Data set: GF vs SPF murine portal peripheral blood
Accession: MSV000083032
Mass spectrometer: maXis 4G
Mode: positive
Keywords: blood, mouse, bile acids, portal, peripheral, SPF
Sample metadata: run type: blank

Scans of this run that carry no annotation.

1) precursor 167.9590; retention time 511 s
{"mzs": [82.980, 84.961, 100.073, 102.955, 109.067, 112.991, 116.970, 123.116, 125.986, 126.970, 131.005, 137.970, 140.975, 143.995, 144.997, 145.053, 149.012, 149.948, 149.970, 150.010, 153.899, 155.980, 162.045], "intensities": [121, 1000, 98, 165, 212, 77, 121, 138, 303, 74, 501, 104, 125, 162, 131, 135, 115, 111, 77, 131, 138, 135, 145]}

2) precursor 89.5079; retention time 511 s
{"mzs": [77.999, 79.018, 82.999, 86.008, 87.005], "intensities": [229, 36, 35, 32, 1000]}

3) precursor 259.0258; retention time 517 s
{"mzs": [83.077, 95.090, 113.060, 113.992, 121.084, 123.083, 131.004, 132.979, 142.058, 149.014, 155.972, 164.987, 166.980, 167.024, 174.956, 176.946, 177.007, 184.988, 185.089, 194.972, 198.839, 203.000, 223.052, 236.015, 244.152, 251.860, 253.884, 257.269], "intensities": [123, 160, 127, 140, 107, 107, 557, 143, 120, 190, 243, 160, 323, 280, 147, 120, 107, 297, 130, 140, 113, 333, 1000, 123, 160, 117, 107, 110]}

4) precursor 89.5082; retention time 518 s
{"mzs": [78.000, 81.939, 82.997, 86.007, 87.005, 88.003], "intensities": [269, 24, 35, 65, 1000, 47]}

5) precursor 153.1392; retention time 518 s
{"mzs": [82.069, 107.962, 109.928, 109.960, 110.073, 113.966, 120.048, 131.980, 134.926, 134.995, 141.132, 142.972, 150.985, 153.139], "intensities": [124, 91, 66, 109, 96, 58, 114, 117, 30, 56, 53, 183, 94, 1000]}

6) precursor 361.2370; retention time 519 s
{"mzs": [83.023, 85.103, 123.019, 123.116, 133.030, 164.983, 166.940, 175.059, 182.951, 193.056, 209.961, 210.047, 211.224, 234.069, 241.964, 248.102, 250.044, 253.871, 276.142, 308.882, 313.153, 314.060, 314.125, 324.126, 327.216, 330.396, 337.887, 361.234], "intensities": [71, 75, 61, 87, 82, 170, 80, 63, 95, 87, 60, 77, 65, 71, 77, 82, 60, 65, 61, 68, 61, 70, 61, 78, 94, 61, 95, 1000]}

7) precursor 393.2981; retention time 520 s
{"mzs": [93.070, 115.007, 130.999, 166.889, 169.087, 182.954, 186.985, 198.994, 209.960, 219.871, 237.911, 240.910, 270.839, 272.936, 293.977, 294.940, 308.928, 312.940, 318.212, 331.047, 332.110, 348.683, 360.294, 369.761, 372.038, 373.958, 391.785, 393.299], "intensities": [91, 87, 72, 74, 78, 110, 76, 84, 65, 65, 78, 68, 82, 93, 87, 65, 68, 82, 87, 91, 80, 86, 80, 76, 65, 99, 68, 1000]}

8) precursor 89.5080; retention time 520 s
{"mzs": [78.001, 82.998, 86.009, 87.006, 88.006], "intensities": [139, 63, 41, 1000, 35]}

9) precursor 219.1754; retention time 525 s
{"mzs": [97.065, 105.073, 131.001, 132.060, 133.029, 135.080, 135.119, 139.928, 149.012, 159.970, 161.129, 167.984, 172.952, 173.022, 173.077, 174.071, 177.025, 180.946, 195.016, 204.919, 212.947, 214.930, 219.176], "intensities": [166, 186, 292, 201, 156, 55, 141, 327, 126, 201, 161, 166, 90, 126, 151, 116, 201, 171, 302, 90, 116, 161, 1000]}

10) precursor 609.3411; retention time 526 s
{"mzs": [155.107, 208.857, 212.843, 254.972, 272.837, 281.108, 300.069, 301.136, 319.900, 362.853, 372.887, 378.074, 408.279, 411.845, 446.496, 454.825, 470.061, 473.078, 484.754, 484.867, 493.969, 511.870, 518.354, 529.234, 538.885, 542.025, 607.323, 609.337], "intensities": [84, 71, 71, 75, 90, 73, 73, 98, 84, 77, 69, 71, 79, 71, 77, 92, 73, 79, 73, 69, 83, 69, 69, 86, 79, 71, 104, 1000]}

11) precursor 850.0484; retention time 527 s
{"mzs": [95.051, 110.077, 120.080, 128.998, 166.954, 247.930, 332.824, 350.111, 358.909, 373.818, 385.861, 402.288, 411.790, 412.009, 441.169, 453.323, 478.720, 552.467, 577.227, 599.443, 676.995, 727.893, 796.566, 798.677, 808.008, 809.001, 810.011, 850.042], "intensities": [81, 78, 56, 55, 76, 93, 63, 61, 60, 60, 78, 81, 61, 56, 63, 68, 61, 68, 93, 73, 73, 66, 65, 68, 1000, 192, 124, 179]}

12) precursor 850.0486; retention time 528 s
{"mzs": [125.098, 159.100, 200.919, 218.164, 235.948, 236.961, 256.969, 259.829, 263.029, 297.984, 319.933, 326.814, 349.812, 359.904, 418.011, 429.945, 471.951, 513.450, 555.317, 675.985, 736.947, 768.900, 769.450, 807.997, 809.002, 809.092, 809.994, 850.053], "intensities": [118, 73, 75, 70, 100, 68, 88, 79, 83, 73, 85, 92, 70, 88, 73, 70, 83, 111, 70, 164, 70, 70, 73, 1000, 220, 103, 73, 323]}

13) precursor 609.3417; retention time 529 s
{"mzs": [146.095, 165.040, 166.984, 170.932, 226.948, 229.078, 254.019, 278.181, 285.920, 285.988, 310.134, 319.968, 321.880, 330.906, 367.384, 370.061, 398.070, 423.313, 463.835, 472.931, 514.146, 517.970, 527.244, 538.495, 545.972, 563.527, 598.060, 609.336], "intensities": [70, 94, 90, 66, 62, 74, 62, 66, 68, 72, 86, 90, 66, 72, 62, 66, 72, 64, 86, 72, 74, 74, 108, 96, 68, 74, 74, 1000]}

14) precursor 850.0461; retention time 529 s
{"mzs": [131.000, 133.085, 164.986, 178.965, 227.093, 227.926, 228.912, 245.938, 250.806, 275.155, 308.801, 340.929, 364.722, 435.971, 516.765, 543.956, 568.236, 571.747, 633.936, 681.766, 704.162, 728.576, 807.997, 809.012, 809.023, 810.925, 847.554, 850.038], "intensities": [53, 53, 59, 64, 54, 174, 75, 85, 56, 60, 53, 61, 53, 57, 75, 53, 61, 61, 59, 63, 53, 54, 1000, 97, 113, 60, 63, 136]}

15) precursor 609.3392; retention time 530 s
{"mzs": [80.056, 109.104, 114.057, 131.933, 137.053, 172.990, 202.868, 241.069, 285.107, 300.956, 319.071, 331.792, 339.139, 378.217, 462.300, 471.016, 471.986, 497.246, 507.131, 525.081, 525.523, 551.056, 555.921, 569.637, 604.758, 606.406, 607.326, 609.344], "intensities": [75, 70, 57, 63, 74, 63, 72, 63, 68, 63, 65, 77, 67, 60, 63, 62, 68, 79, 63, 68, 62, 67, 58, 60, 77, 68, 99, 1000]}

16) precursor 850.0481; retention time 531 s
{"mzs": [151.037, 173.198, 175.989, 198.188, 212.915, 221.116, 227.924, 232.926, 245.953, 257.967, 271.930, 299.927, 319.936, 338.987, 353.188, 385.112, 427.265, 532.942, 535.805, 541.860, 543.961, 563.968, 653.730, 760.107, 807.402, 807.999, 809.004, 833.843], "intensities": [55, 51, 97, 47, 53, 47, 66, 87, 53, 61, 61, 80, 59, 59, 50, 53, 47, 47, 90, 55, 82, 74, 53, 55, 54, 1000, 156, 58]}

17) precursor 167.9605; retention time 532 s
{"mzs": [82.982, 84.960, 102.972, 105.963, 107.082, 113.064, 117.035, 125.985, 127.076, 129.034, 130.981, 143.985, 147.946, 149.015, 149.025, 149.057, 149.951, 162.007], "intensities": [90, 1000, 85, 48, 42, 93, 149, 183, 77, 125, 72, 85, 119, 72, 88, 82, 96, 96]}

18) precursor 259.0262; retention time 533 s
{"mzs": [111.082, 120.988, 125.065, 130.999, 138.045, 142.994, 149.017, 149.045, 153.025, 166.979, 177.018, 184.991, 186.987, 193.968, 194.018, 200.988, 202.966, 203.009, 203.928, 209.047, 215.023, 223.044, 224.880, 231.954, 232.057, 235.998, 254.982, 259.026], "intensities": [184, 228, 165, 277, 204, 233, 243, 199, 180, 563, 175, 1000, 131, 160, 194, 151, 180, 160, 262, 184, 136, 413, 175, 170, 189, 243, 141, 320]}

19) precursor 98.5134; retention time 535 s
{"mzs": [78.002, 83.001, 86.007, 87.005, 88.007, 90.947, 90.991, 91.048, 95.015, 96.011, 97.012], "intensities": [54, 40, 35, 1000, 95, 21, 33, 30, 81, 670, 106]}

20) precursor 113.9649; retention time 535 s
{"mzs": [77.004, 82.001, 86.060, 86.994, 88.959, 89.999, 90.949, 91.003, 91.950, 92.001, 93.003, 97.064, 97.970, 99.010, 100.008, 100.944, 101.008, 102.010, 104.013, 113.964], "intensities": [89, 38, 26, 46, 21, 41, 383, 196, 33, 109, 43, 50, 73, 42, 46, 66, 59, 56, 32, 1000]}

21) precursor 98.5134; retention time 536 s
{"mzs": [78.000, 79.017, 80.015, 82.997, 85.009, 85.991, 86.008, 87.006, 87.058, 88.004, 89.005, 89.939, 92.005, 95.013, 96.012, 97.005], "intensities": [185, 33, 27, 66, 29, 24, 63, 1000, 25, 23, 52, 26, 38, 60, 884, 66]}

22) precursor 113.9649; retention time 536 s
{"mzs": [81.995, 82.931, 82.995, 83.064, 90.003, 90.949, 91.002, 92.003, 94.003, 95.020, 97.972, 99.010, 99.877, 99.951, 100.946, 101.006, 103.019, 103.940, 104.015, 108.015, 108.958, 113.965], "intensities": [9, 22, 37, 22, 68, 389, 209, 164, 31, 26, 27, 38, 29, 13, 35, 37, 27, 27, 28, 35, 74, 1000]}

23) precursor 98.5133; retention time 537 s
{"mzs": [78.000, 79.020, 83.000, 86.893, 87.005, 87.117, 88.006, 90.870, 96.011, 97.010], "intensities": [289, 32, 55, 22, 1000, 37, 61, 29, 919, 80]}

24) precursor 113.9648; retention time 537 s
{"mzs": [81.996, 82.947, 83.057, 84.946, 88.932, 90.948, 91.001, 92.005, 95.018, 96.046, 97.955, 97.969, 99.007, 100.007, 100.945, 103.013, 108.961, 110.014, 112.030, 113.966], "intensities": [18, 30, 29, 29, 27, 296, 121, 38, 40, 27, 35, 49, 91, 43, 61, 28, 76, 34, 49, 1000]}

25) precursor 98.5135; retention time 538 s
{"mzs": [77.999, 87.005, 88.008, 89.965, 90.948, 93.925, 94.044, 95.012, 96.011, 97.011], "intensities": [62, 1000, 145, 23, 51, 48, 25, 82, 613, 130]}

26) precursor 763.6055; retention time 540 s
{"mzs": [131.085, 165.163, 166.984, 172.074, 175.026, 205.891, 213.955, 225.001, 235.094, 245.138, 308.950, 316.888, 328.928, 349.926, 353.924, 370.913, 381.834, 393.297, 394.300, 399.221, 445.235, 455.978, 471.754, 534.178, 577.308, 678.185, 716.671, 722.024], "intensities": [63, 57, 63, 60, 63, 89, 67, 63, 58, 61, 57, 57, 106, 60, 58, 63, 63, 1000, 382, 57, 70, 66, 63, 58, 60, 73, 66, 73]}

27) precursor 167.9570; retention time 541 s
{"mzs": [84.961, 87.947, 106.068, 109.065, 119.005, 125.986, 126.955, 130.999, 131.934, 132.984, 141.099, 141.959, 143.999, 144.986, 145.033, 145.067, 149.069, 149.952, 151.080], "intensities": [1000, 57, 63, 123, 66, 177, 50, 44, 72, 70, 31, 64, 68, 57, 48, 81, 109, 48, 52]}

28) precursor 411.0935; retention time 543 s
{"mzs": [123.040, 126.952, 129.055, 131.006, 149.097, 154.939, 193.070, 194.943, 203.065, 207.879, 218.954, 219.031, 233.125, 251.049, 264.912, 266.906, 266.988, 293.918, 300.869, 301.150, 331.060, 346.933, 361.035, 361.898, 370.269, 370.426, 377.124, 411.094], "intensities": [163, 128, 91, 128, 99, 99, 99, 94, 104, 96, 99, 115, 107, 104, 126, 94, 134, 107, 136, 134, 147, 102, 158, 142, 118, 107, 96, 1000]}

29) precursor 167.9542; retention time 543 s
{"mzs": [79.951, 84.961, 105.963, 109.065, 113.955, 122.973, 124.088, 125.987, 126.047, 126.987, 131.005, 144.005, 146.039, 146.960, 149.016, 150.936, 162.010], "intensities": [110, 1000, 219, 149, 110, 149, 118, 496, 180, 167, 110, 202, 48, 66, 399, 92, 272]}

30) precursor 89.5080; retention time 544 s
{"mzs": [78.000, 82.997, 86.009, 87.005, 88.007], "intensities": [178, 50, 96, 1000, 48]}

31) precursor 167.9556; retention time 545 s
{"mzs": [84.961, 90.904, 98.975, 102.971, 103.983, 105.034, 110.977, 111.117, 112.032, 131.006, 132.006, 133.098, 140.126, 140.951, 141.089, 143.999, 145.001, 149.015, 155.985, 161.964, 162.011, 164.983], "intensities": [1000, 66, 76, 194, 95, 128, 128, 109, 132, 217, 82, 128, 46, 115, 118, 250, 122, 457, 92, 99, 135, 82]}

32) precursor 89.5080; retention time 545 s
{"mzs": [77.004, 78.000, 82.998, 86.009, 87.006, 88.007], "intensities": [20, 153, 29, 32, 1000, 29]}

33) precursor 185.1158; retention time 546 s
{"mzs": [111.083, 112.981, 113.965, 116.950, 116.971, 120.907, 125.081, 126.952, 127.984, 129.971, 132.972, 133.954, 133.970, 136.927, 140.926, 141.962, 142.960, 143.965, 143.995, 154.992, 156.999, 159.116, 160.949, 161.970, 165.061, 167.118, 174.984, 185.116], "intensities": [108, 74, 112, 82, 166, 65, 74, 84, 74, 70, 68, 68, 70, 86, 70, 123, 108, 84, 70, 94, 92, 82, 65, 145, 80, 98, 68, 1000]}

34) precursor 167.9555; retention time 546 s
{"mzs": [84.960, 99.028, 99.085, 102.976, 111.045, 119.035, 125.984, 127.074, 133.088, 135.971, 137.963, 138.993, 141.024, 143.995, 144.956, 149.011, 150.909, 155.976, 162.007], "intensities": [1000, 95, 164, 167, 79, 101, 274, 88, 114, 126, 120, 104, 104, 249, 54, 95, 95, 95, 148]}

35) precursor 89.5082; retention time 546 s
{"mzs": [78.000, 82.999, 87.005, 87.117], "intensities": [160, 38, 1000, 24]}

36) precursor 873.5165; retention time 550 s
{"mzs": [113.059, 166.093, 183.065, 207.050, 215.120, 243.121, 253.109, 271.153, 324.818, 331.196, 334.974, 357.927, 360.961, 399.803, 403.223, 442.872, 447.264, 452.317, 495.604, 591.409, 596.279, 613.813, 623.329, 737.088, 761.379, 869.565, 871.503, 873.522], "intensities": [59, 47, 47, 54, 52, 49, 78, 106, 51, 69, 69, 47, 54, 56, 56, 48, 48, 52, 64, 48, 55, 72, 59, 72, 75, 71, 51, 1000]}

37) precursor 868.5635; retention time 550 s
{"mzs": [139.035, 160.917, 166.943, 177.114, 195.140, 234.196, 237.015, 238.976, 276.916, 291.178, 318.959, 349.925, 374.795, 374.885, 386.823, 389.052, 390.088, 392.227, 429.083, 521.251, 524.615, 586.801, 596.072, 621.653, 637.115, 718.137, 811.054, 868.565], "intensities": [197, 122, 139, 122, 136, 163, 133, 122, 143, 133, 146, 173, 160, 139, 122, 252, 167, 136, 122, 126, 139, 122, 133, 150, 146, 122, 160, 1000]}

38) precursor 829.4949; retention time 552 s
{"mzs": [131.086, 139.005, 227.096, 315.145, 315.178, 321.023, 328.731, 339.328, 380.995, 398.956, 417.226, 463.700, 470.328, 490.970, 492.275, 595.296, 611.986, 633.050, 641.989, 643.621, 672.341, 697.389, 704.608, 729.928, 783.483, 825.543, 827.549, 829.492], "intensities": [21, 25, 28, 42, 34, 23, 26, 26, 28, 25, 33, 23, 26, 25, 30, 45, 22, 26, 22, 22, 28, 23, 31, 27, 30, 86, 29, 1000]}

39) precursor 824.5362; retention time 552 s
{"mzs": [77.040, 154.062, 161.089, 175.104, 184.109, 205.087, 213.042, 233.192, 259.042, 298.940, 300.097, 312.966, 316.149, 322.259, 343.181, 348.239, 436.815, 522.148, 555.256, 598.302, 622.036, 645.465, 656.900, 658.981, 681.733, 736.212, 823.032, 824.538], "intensities": [97, 97, 113, 127, 113, 85, 87, 236, 116, 85, 97, 94, 127, 87, 85, 94, 83, 87, 92, 85, 120, 92, 85, 118, 92, 94, 99, 1000]}

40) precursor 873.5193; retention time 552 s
{"mzs": [134.094, 170.012, 170.032, 185.015, 190.009, 195.011, 209.971, 227.027, 263.035, 267.075, 283.910, 293.766, 297.081, 405.210, 409.834, 430.426, 472.839, 480.224, 542.751, 545.705, 640.328, 650.697, 656.984, 818.440, 827.515, 829.046, 870.532, 873.513], "intensities": [107, 121, 138, 141, 111, 121, 111, 114, 134, 114, 168, 151, 107, 107, 134, 161, 141, 164, 235, 114, 171, 134, 114, 111, 138, 148, 185, 1000]}

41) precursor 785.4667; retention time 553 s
{"mzs": [89.063, 131.003, 147.050, 184.072, 190.954, 202.053, 233.785, 244.125, 287.148, 319.980, 323.844, 327.902, 331.135, 357.112, 359.167, 430.943, 459.737, 477.935, 551.281, 567.748, 630.921, 671.429, 697.413, 740.442, 781.511, 782.506, 783.652, 785.468], "intensities": [13, 22, 14, 13, 13, 16, 20, 21, 23, 13, 15, 13, 16, 15, 28, 13, 13, 13, 22, 13, 15, 14, 14, 14, 80, 38, 14, 1000]}

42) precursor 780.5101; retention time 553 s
{"mzs": [87.046, 89.061, 119.087, 121.062, 146.093, 147.076, 164.123, 164.983, 218.948, 233.189, 246.070, 277.217, 317.939, 334.129, 345.188, 403.204, 472.240, 498.705, 518.280, 546.207, 551.260, 584.866, 693.984, 709.885, 712.551, 763.480, 777.560, 780.511], "intensities": [124, 144, 114, 128, 98, 124, 110, 80, 98, 168, 76, 134, 74, 80, 74, 140, 80, 82, 90, 86, 112, 86, 140, 76, 76, 114, 76, 1000]}

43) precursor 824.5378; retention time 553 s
{"mzs": [89.063, 123.082, 131.001, 149.144, 155.063, 164.872, 176.094, 186.086, 191.110, 194.994, 329.070, 343.838, 389.172, 407.947, 444.058, 453.162, 465.719, 479.726, 492.225, 496.805, 639.516, 734.632, 734.781, 737.940, 738.676, 751.322, 821.483, 824.535], "intensities": [371, 288, 356, 280, 348, 364, 318, 250, 250, 258, 288, 303, 303, 333, 288, 288, 318, 394, 250, 280, 273, 386, 258, 371, 258, 273, 288, 1000]}

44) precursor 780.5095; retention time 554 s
{"mzs": [111.082, 129.053, 191.075, 218.119, 227.091, 233.188, 249.142, 251.183, 265.143, 266.921, 276.971, 277.221, 309.095, 395.915, 419.184, 456.668, 499.790, 500.000, 543.043, 555.795, 597.099, 627.500, 649.869, 680.349, 691.469, 694.012, 736.042, 780.508], "intensities": [129, 126, 173, 126, 198, 248, 120, 123, 151, 151, 135, 141, 116, 126, 123, 120, 154, 123, 129, 116, 157, 208, 126, 145, 135, 145, 164, 1000]}

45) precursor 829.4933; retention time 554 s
{"mzs": [97.071, 116.082, 121.067, 125.020, 164.989, 178.975, 267.010, 293.169, 325.203, 373.708, 396.381, 412.505, 449.270, 460.260, 485.703, 501.409, 514.754, 517.306, 519.348, 520.783, 523.328, 557.157, 621.313, 643.516, 735.916, 783.490, 789.103, 829.494], "intensities": [109, 119, 95, 84, 86, 79, 86, 102, 91, 107, 86, 81, 77, 135, 114, 91, 133, 107, 126, 86, 88, 84, 128, 84, 93, 93, 95, 1000]}

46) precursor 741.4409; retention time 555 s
{"mzs": [123.008, 124.026, 126.030, 133.087, 155.033, 188.069, 208.025, 228.100, 257.135, 271.155, 278.212, 313.917, 345.185, 360.330, 384.823, 406.113, 428.914, 447.266, 460.201, 491.136, 507.240, 553.574, 561.794, 605.323, 695.438, 706.165, 739.527, 741.437], "intensities": [17, 18, 14, 17, 14, 16, 15, 13, 20, 14, 17, 20, 18, 13, 13, 13, 13, 17, 18, 13, 13, 15, 14, 13, 13, 13, 15, 1000]}

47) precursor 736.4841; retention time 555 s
{"mzs": [87.046, 95.088, 121.064, 139.008, 147.121, 157.019, 179.109, 209.120, 213.022, 215.063, 233.186, 246.957, 265.115, 295.096, 301.159, 349.778, 407.067, 408.745, 468.283, 505.118, 507.245, 542.316, 591.334, 668.007, 683.664, 691.469, 719.461, 736.484], "intensities": [76, 75, 43, 50, 49, 45, 44, 47, 67, 65, 51, 54, 57, 49, 57, 49, 44, 50, 48, 50, 57, 90, 53, 50, 53, 60, 80, 1000]}

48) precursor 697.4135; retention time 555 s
{"mzs": [99.082, 127.074, 144.040, 146.096, 155.073, 159.008, 175.035, 177.126, 187.109, 210.780, 252.833, 265.168, 271.111, 271.155, 272.125, 285.011, 358.907, 385.797, 387.259, 435.285, 442.366, 564.744, 625.328, 639.010, 674.816, 693.451, 694.472, 697.414], "intensities": [14, 13, 13, 14, 13, 12, 18, 12, 12, 13, 12, 23, 34, 12, 12, 12, 14, 14, 15, 13, 14, 15, 16, 14, 12, 16, 22, 1000]}

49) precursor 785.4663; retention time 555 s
{"mzs": [124.079, 139.008, 194.122, 202.821, 211.030, 215.045, 217.011, 225.102, 236.959, 272.918, 305.271, 351.172, 365.218, 389.193, 397.123, 408.771, 423.244, 437.983, 473.789, 548.393, 551.265, 596.758, 650.187, 663.262, 694.122, 767.148, 783.508, 785.464], "intensities": [71, 67, 69, 90, 65, 84, 92, 79, 79, 84, 92, 67, 75, 81, 86, 88, 73, 67, 86, 71, 124, 77, 67, 71, 79, 67, 120, 1000]}

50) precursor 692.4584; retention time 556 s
{"mzs": [87.047, 89.062, 111.046, 121.066, 133.089, 147.082, 165.095, 184.957, 187.003, 191.103, 205.103, 207.012, 218.037, 232.137, 232.973, 233.190, 234.192, 268.063, 271.155, 277.221, 278.222, 319.231, 343.153, 370.246, 472.745, 520.040, 609.524, 692.456], "intensities": [39, 38, 34, 57, 137, 41, 53, 38, 30, 46, 52, 38, 39, 35, 39, 182, 53, 33, 40, 108, 42, 34, 35, 35, 32, 31, 36, 1000]}

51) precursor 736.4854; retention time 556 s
{"mzs": [89.058, 123.158, 133.089, 152.039, 199.057, 233.193, 244.057, 272.120, 277.216, 285.099, 312.369, 350.016, 393.147, 393.307, 403.131, 447.015, 455.545, 504.974, 519.491, 555.029, 577.920, 583.818, 611.456, 643.996, 680.175, 693.448, 720.465, 736.483], "intensities": [102, 87, 186, 116, 87, 235, 97, 90, 179, 116, 128, 85, 92, 85, 111, 90, 116, 102, 85, 87, 102, 111, 94, 179, 87, 107, 85, 1000]}
